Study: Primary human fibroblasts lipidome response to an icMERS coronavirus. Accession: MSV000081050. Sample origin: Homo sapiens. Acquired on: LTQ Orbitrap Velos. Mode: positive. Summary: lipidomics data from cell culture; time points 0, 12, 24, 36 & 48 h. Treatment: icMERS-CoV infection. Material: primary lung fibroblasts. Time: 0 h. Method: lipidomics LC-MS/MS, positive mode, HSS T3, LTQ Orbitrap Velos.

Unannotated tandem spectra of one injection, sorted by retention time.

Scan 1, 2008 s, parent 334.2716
98.9870 4
123.1575 4
136.0822 11
140.0738 11
163.1277 13
164.1726 4
165.0170 12
176.2003 18
198.1020 4
201.9381 13
213.0989 6
219.1687 6
262.2816 9
271.1644 11
274.2567 8
288.2881 15
292.2347 29
298.1788 4
306.2361 33
316.3049 100

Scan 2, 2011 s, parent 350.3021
258.9519 4
282.0859 4
305.7532 5
320.2921 100

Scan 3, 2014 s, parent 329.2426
93.1256 1
154.1768 1
271.3203 1
298.3124 1
299.3137 9
300.3177 2
311.3142 2
329.2426 100

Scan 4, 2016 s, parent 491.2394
207.9762 4
208.9840 5
223.9779 9
224.9789 100
487.2089 12
489.2241 36
491.2399 63

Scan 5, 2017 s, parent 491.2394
164.8773 9
206.9120 10
341.0442 6
375.4633 6
401.3778 5
431.3285 10
432.7488 6
433.4488 12
435.2999 8
444.5343 7
445.4366 6
446.3443 5
449.1041 7
455.5149 5
456.4197 11
473.4219 100
474.3238 44
482.7348 5
489.3381 16

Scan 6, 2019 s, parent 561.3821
170.0851 8
218.8176 8
321.2660 6
334.3234 5
351.2880 6
352.3377 5
371.1413 5
421.4619 5
441.3146 5
442.3183 33
446.4469 5
449.4240 5
459.3571 9
476.1252 9
497.3784 6
498.4991 36
501.5713 7
503.4147 21
505.3615 6
515.3817 17
516.4897 49
517.3369 5
525.4058 8
543.4990 100
544.5160 12
545.5059 6
548.8525 8
552.7452 6

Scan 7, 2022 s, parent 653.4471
199.9950 10
212.8344 10
242.0650 13
311.2002 14
326.3836 12
336.3231 17
345.3598 12
349.3385 9
368.3774 23
369.2508 83
370.2299 31
398.3506 9
425.2156 11
453.2743 10
522.1981 9
537.4020 16
577.5226 9
590.2692 11
592.9860 13
593.6704 35
595.3884 34
607.8651 17
611.6203 16
612.7411 9
617.6912 11
635.4869 100
636.4683 33
644.6927 11

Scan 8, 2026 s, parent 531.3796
140.1047 26
142.9964 12
155.8955 13
164.9206 41
166.8236 13
180.8526 16
242.8152 13
292.2022 100
293.2050 39
299.8100 16
419.1990 27
459.7890 12
512.4180 28
513.4200 42

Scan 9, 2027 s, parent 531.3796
140.0050 24
286.1168 17
292.2562 9
293.1897 8
329.1801 10
339.1583 8
414.3673 10
419.2096 8
430.4511 6
433.4957 5
445.1536 8
446.3797 14
458.7652 6
461.2072 5
471.4375 11
472.4168 15
473.4879 13
474.4737 5
475.3675 36
486.3911 6
487.3841 6
489.5945 7
495.4279 5
496.6587 12
512.7498 30
513.4431 100
514.3931 23
515.4882 10

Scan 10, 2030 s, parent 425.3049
285.2888 6
313.2375 11
323.2961 6
325.2638 4
341.3314 29
365.3415 11
369.2534 100
370.3536 7
384.3683 9
407.3261 34
408.3939 20

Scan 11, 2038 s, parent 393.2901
72.0132 6
95.0658 6
109.1252 14
113.0699 20
114.1221 10
123.0616 10
148.9745 44
149.9821 37
151.0119 36
165.1303 11
167.0588 9
168.9312 8
191.1619 8
251.2816 7
262.1844 8
269.1478 7
279.1735 9
280.1380 36
281.1339 100
309.1503 12
317.3054 7
327.3638 7
333.2835 11
335.2464 53
337.2185 23
351.3814 8
375.3347 96
376.3161 71

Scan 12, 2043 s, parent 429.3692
149.0979 7
167.1717 6
203.1821 6
297.2860 12
303.2781 7
312.3806 20
319.0330 76
320.0320 7
329.4070 7
330.3439 5
331.2382 7
341.0655 100
342.1544 25
344.0234 6
345.3126 6
351.4063 8
355.2739 5
359.0854 27
369.3203 19
370.4109 12
371.2127 38
373.2240 8
385.2605 12
388.3350 6
402.0964 23
411.4311 48
412.3592 31
413.4291 7

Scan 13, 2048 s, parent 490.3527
151.1327 6
329.2219 11
404.7536 6
434.4811 4
455.2932 22
471.8069 5
472.5052 27
473.3748 100

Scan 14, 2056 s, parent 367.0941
95.0853 56
97.1011 83
109.1011 100
111.1166 91
115.1570 35
123.1167 72
128.9538 60
149.1327 75
172.9366 37
178.7863 43
345.3070 39
349.3143 61

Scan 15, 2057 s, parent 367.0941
83.0853 6
95.1291 5
123.1192 8
125.0545 4
165.1149 5
181.1246 4
184.1366 6
191.1569 6
193.1788 5
207.1136 5
213.1531 5
223.1432 5
225.1930 7
226.2359 5
227.1887 11
254.3003 4
265.1888 8
282.1164 10
296.3553 6
307.2982 12
309.0673 78
311.3396 10
331.3824 20
339.3582 5
340.0792 27
348.7136 5
349.3371 100
350.1158 5

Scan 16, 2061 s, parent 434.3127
125.0622 8
151.1447 8
170.0993 9
211.1304 20
213.2452 15
252.0503 9
277.1889 8
287.1628 12
308.3156 18
315.7354 10
320.9981 27
321.9652 22
323.0100 85
325.0358 33
336.3340 9
348.8867 32
357.2060 8
371.2400 9
374.4543 8
376.4558 100
377.2930 23
378.3625 20
389.1653 39
391.7698 8
398.4789 18
415.9184 21
417.3589 54
418.4518 17

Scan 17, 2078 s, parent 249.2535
118.1232 31
132.0627 100
231.1634 17

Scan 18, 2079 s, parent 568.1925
323.1894 6
328.7925 7
339.1918 6
371.1499 40
384.1338 11
435.4886 6
450.2371 4
481.4961 4
483.3351 22
494.7418 4
505.7144 10
506.7954 5
507.6189 11
508.4567 9
509.6876 4
510.5977 8
511.4666 17
519.1928 100
520.5917 5
523.7495 9
533.6060 5
535.4299 7
549.6675 24
550.7184 33
551.5615 52

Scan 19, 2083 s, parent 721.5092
169.0971 21
184.1635 100
209.1147 16
305.0926 18
309.1829 30
321.2690 17
352.9315 80
409.4839 23
465.3765 21
528.5361 23
536.9659 25
539.1281 23
597.5607 23
606.7426 25
636.3190 58
637.3824 53
639.4454 16
661.8741 63
662.7895 20
663.6224 45
665.1585 16
674.4315 16
685.8015 25
689.7655 35
692.4077 32
695.0760 22
699.9073 18
703.4434 89

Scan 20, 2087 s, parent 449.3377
123.0284 8
151.0839 5
193.1791 4
207.2554 4
309.3857 4
321.3738 6
323.3968 7
363.9631 11
365.4152 6
376.3855 7
389.2018 19
390.0994 5
391.3551 17
403.4597 8
404.2868 8
406.1917 5
431.3892 100
433.0950 11
438.3536 6

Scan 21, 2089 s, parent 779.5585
408.9890 12
503.5827 13
552.7051 14
580.4594 10
589.7142 13
594.6428 24
605.6532 14
609.3224 17
638.5485 22
647.1042 21
649.1306 14
654.8608 22
655.7449 22
659.8591 13
676.6769 18
685.9317 16
692.6605 34
694.4442 31
695.6065 16
721.6776 100
732.5292 18
736.2545 13
747.8491 12
749.5079 17
753.0201 16
761.4504 43
762.4835 17
770.6436 12

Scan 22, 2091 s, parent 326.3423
74.0520 4
121.1092 1
172.0581 1
175.0821 2
177.1529 1
222.2027 2
227.1586 1
229.0652 1
241.0070 2
244.9874 2
251.0238 18
265.1780 1
266.0917 3
267.0921 6
268.0040 1
269.1769 2
270.0296 1
280.2365 1
281.2773 1
283.2574 4
284.2372 14
290.2933 4
296.3407 2
300.9715 2
308.3249 22
309.2583 9
318.2781 2
326.3402 100

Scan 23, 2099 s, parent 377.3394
113.0500 11
137.1057 6
149.1486 17
153.0642 11
165.0943 6
187.1229 9
193.1184 5
195.1010 11
209.2491 8
219.2553 7
223.2621 6
233.1822 6
251.2595 11
265.1734 9
275.3124 6
279.2378 8
291.2070 7
293.0786 23
303.3459 5
305.3472 6
307.3168 9
316.9670 8
319.3866 23
321.3223 15
335.3501 8
343.2820 7
359.2781 100
360.2776 32

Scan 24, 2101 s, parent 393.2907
71.0895 6
113.0885 8
114.0660 8
137.1242 5
139.1666 4
149.0983 26
149.9712 23
151.0607 25
167.0797 8
167.9859 11
169.0168 9
217.2677 4
251.3050 5
262.2319 7
263.2722 7
277.3276 4
279.2077 10
280.1713 22
281.1639 33
333.3350 10
335.3930 22
337.3378 4
365.4161 6
375.4582 100
376.3869 75

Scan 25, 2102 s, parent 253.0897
81.1025 5
99.0007 5
121.0993 5
123.1490 7
129.0048 6
139.0486 9
161.2065 5
166.0746 5
175.0516 19
183.1840 9
193.1055 5
195.1290 42
196.1015 16
209.0373 6
211.1273 31
217.2111 36
226.1111 7
235.2686 100
236.1360 9

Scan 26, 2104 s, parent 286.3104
177.0632 9
201.0977 5
211.2325 6
212.2100 5
225.1915 6
242.0275 5
244.2652 7
268.2879 100
269.2690 28
270.1050 4

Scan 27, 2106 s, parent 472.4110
135.0605 5
190.1287 5
204.1696 9
248.1134 8
251.2681 9
267.2811 5
325.3055 11
345.3350 6
346.3284 5
371.1817 19
384.3630 6
387.1430 9
399.3515 6
409.3842 11
412.3395 19
413.2810 5
414.3918 12
415.4049 8
416.3626 11
417.3479 100
426.4488 8
427.4963 34
436.0584 6
437.4868 11
440.3826 6
454.3750 62
455.4001 51
456.2271 6

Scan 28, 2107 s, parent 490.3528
329.2912 10
378.3334 5
404.7173 4
430.3215 4
455.4502 9
473.1882 100
481.2656 9
481.9015 5

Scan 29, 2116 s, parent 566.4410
184.0109 7
253.2593 7
281.1707 7
308.3035 9
368.1452 7
384.8205 8
435.4582 11
438.3574 7
449.4987 22
481.3275 10
485.0829 10
492.3020 10
493.2263 8
503.0829 24
506.8202 9
507.5623 19
508.6666 19
511.5046 30
521.5861 8
524.4291 11
530.5243 15
531.4345 9
545.2010 7
547.6976 14
548.5716 100
549.5139 55
554.8687 7
557.6242 15

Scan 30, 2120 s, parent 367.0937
97.1242 8
109.0544 6
111.0394 12
123.0242 7
125.1215 4
136.9937 13
151.0981 4
157.1078 5
163.1329 5
181.1245 7
191.1690 6
207.2409 5
213.2064 4
251.2528 6
283.1931 5
291.3159 5
296.2673 4
297.1933 7
307.2914 5
309.0961 77
321.3901 6
325.3923 4
331.3947 23
340.0179 34
349.3332 100

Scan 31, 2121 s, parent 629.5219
363.2729 2
431.3363 18
461.3325 2
475.3990 8
487.3993 2
517.3969 33
543.4614 8
614.5009 2
629.5220 100

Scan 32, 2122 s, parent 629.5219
364.2741 5
431.3546 24
461.3448 6
475.5070 7
487.4218 8
517.4549 100
518.4385 12
543.4845 18

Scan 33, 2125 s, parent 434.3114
123.0880 10
137.0079 6
150.1984 8
207.1355 9
243.0675 7
257.1033 7
294.2063 8
322.0184 10
322.9446 44
349.1288 13
351.9477 7
360.4180 9
363.1641 19
365.3857 7
372.1797 14
374.4189 16
375.3274 11
376.3485 37
378.4122 14
388.3847 7
389.3759 22
391.4156 10
392.4232 12
398.3882 11
404.1839 11
416.3824 100
417.4385 69
425.7020 12

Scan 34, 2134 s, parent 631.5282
140.1069 1
363.2742 1
364.2770 1
431.3358 2
432.3393 7
433.3427 4
462.3379 1
463.3398 1
475.3996 4
476.4025 8
477.4053 4
489.4078 1
501.4131 1
517.3970 2
518.4008 13
519.4033 12
544.4648 3
545.4672 4
557.4788 1
558.4803 1
559.4879 1
613.5223 1
615.5039 1
616.5079 1
629.9780 1
631.5295 100

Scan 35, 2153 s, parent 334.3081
81.1075 15
109.1024 11
164.0539 4
168.9212 22
179.1126 13
190.0251 5
202.1012 15
203.1749 30
206.1713 16
208.2213 4
209.9813 5
218.2590 7
231.2636 9
236.1718 4
248.9406 7
270.7753 8
275.9995 9
278.2632 5
289.3170 5
291.9231 13
299.2668 10
306.1808 16
316.3231 100
317.1597 17
318.8885 8
326.9339 13

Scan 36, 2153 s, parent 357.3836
115.0830 45
121.9410 52
128.9532 85
244.0776 48
285.3348 100
339.3535 63

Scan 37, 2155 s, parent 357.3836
81.0195 5
134.1448 7
135.0901 6
171.0049 4
177.1212 8
209.0734 15
213.0059 7
219.1829 5
225.1590 16
243.2214 5
245.2585 12
273.1997 9
276.8515 8
283.2616 16
285.6895 34
298.2910 14
300.1571 6
301.2827 13
311.2570 24
315.2878 11
319.1168 6
321.3164 21
339.4035 100
341.9806 4
348.7565 16

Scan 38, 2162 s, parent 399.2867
199.1402 11
255.2668 17
273.2769 6
299.1632 100
339.2641 6
340.2351 6
353.3831 5
357.2190 4
381.3289 34
382.2946 6

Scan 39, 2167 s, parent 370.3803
95.0968 10
100.1320 13
109.0910 16
123.1086 20
124.1568 18
125.1646 9
137.1646 12
139.1194 11
167.1327 26
177.2248 11
189.1589 9
190.1117 9
211.2180 20
255.1826 9
285.2877 17
286.2091 8
287.3123 13
297.3522 9
299.0577 7
309.3857 13
310.3670 14
314.9678 13
316.3832 21
325.3669 12
327.2447 15
353.4018 98
355.1461 100
361.9749 8

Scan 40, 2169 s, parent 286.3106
155.0169 21
177.0356 19
186.9829 5
210.2662 6
223.1008 5
225.9336 10
226.9004 6
228.1010 5
230.1747 7
230.7927 10
244.2281 9
254.1646 7
257.1105 6
259.1439 5
268.3074 100
269.2634 26
270.1286 6

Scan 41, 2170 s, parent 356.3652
282.2773 4
295.3438 18
320.3162 4
328.6832 6
338.3947 100
339.3331 75

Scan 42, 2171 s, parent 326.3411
139.0525 8
140.9835 5
150.0247 6
151.0476 5
165.1996 5
166.0998 7
174.9184 9
181.1381 16
182.8398 7
191.1482 4
213.0190 7
220.2193 11
239.2550 5
240.2601 15
242.2712 8
250.9602 100
256.1853 8
266.2442 19
267.1403 20
281.1805 8
282.1454 6
284.2740 65
285.1706 7
291.2890 9
294.2786 7
295.1869 6
298.3511 12
308.3527 58

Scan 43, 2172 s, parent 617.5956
320.3763 100
321.1267 4
360.7809 4
471.6701 4
535.3411 5
546.2412 5
557.5154 9
572.5530 6
573.7297 9
574.5163 6
575.3603 6
599.6508 35
600.5620 15

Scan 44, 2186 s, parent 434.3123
151.1588 7
177.9040 6
208.2319 7
212.9920 13
276.2735 11
290.2712 6
301.2665 7
307.3224 8
311.2935 7
321.1595 8
322.1895 10
323.0165 30
325.0099 14
347.3866 6
349.3936 15
366.8475 7
371.1210 8
374.2539 23
375.3668 6
378.4064 9
390.1021 32
391.1711 10
393.3980 7
399.2624 10
416.4909 100
417.4488 44
419.6591 6
425.9030 6

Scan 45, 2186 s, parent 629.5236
363.2755 2
431.3363 22
461.3351 4
475.3983 9
487.3993 3
517.3966 37
543.4606 8
629.5203 100

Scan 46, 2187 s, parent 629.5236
431.4563 26
461.4233 6
487.4902 9
517.4271 100
518.5602 17
543.5419 22
544.5746 4
611.3929 5
612.6216 6

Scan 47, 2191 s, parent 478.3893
142.9106 6
193.1387 6
240.2768 5
252.8106 6
255.2246 5
291.3551 7
300.2772 52
305.3322 6
310.3737 5
311.2968 5
343.2710 6
371.2769 7
379.3667 7
391.4756 5
404.4470 7
407.8801 8
419.4890 9
422.4627 15
423.5070 13
433.4134 21
435.1208 11
442.4542 9
446.4981 6
456.3650 7
460.4968 100
461.4398 84
462.2895 6
469.3761 5

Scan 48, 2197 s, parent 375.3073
128.9530 6
207.1167 100
263.1791 23
292.2022 4
293.1850 7
302.1848 11
319.2405 7
360.2813 17
375.3028 48

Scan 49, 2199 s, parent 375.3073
207.1042 100
208.0862 9
263.2013 55
315.3346 5
319.2548 17
357.3178 17
358.4059 7

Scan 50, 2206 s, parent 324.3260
81.0985 14
110.0622 11
123.0349 33
125.1181 9
128.1046 12
170.1927 17
177.0129 12
180.0994 14
198.1362 10
203.0536 11
211.2421 17
226.2670 25
236.1404 12
237.2582 11
243.1597 14
247.1974 11
251.1855 11
264.1339 45
265.2062 80
266.0100 10
269.2354 36
279.2346 14
279.9359 16
282.3434 44
289.2368 16
296.2529 14
306.3428 100
307.2961 74

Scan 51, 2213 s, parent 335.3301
95.0855 11
97.0641 6
97.1011 11
98.0443 4
107.0854 7
109.1009 22
109.1189 3
111.0808 5
111.1168 14
121.1008 13
123.1168 26
125.0961 12
128.9528 7
135.1176 6
137.1327 16
139.1116 5
149.1323 14
151.1481 9
163.1487 6
164.9203 5
165.1626 6
167.1430 21
177.1634 10
191.1796 17
270.2732 3
317.3188 14
335.3348 100
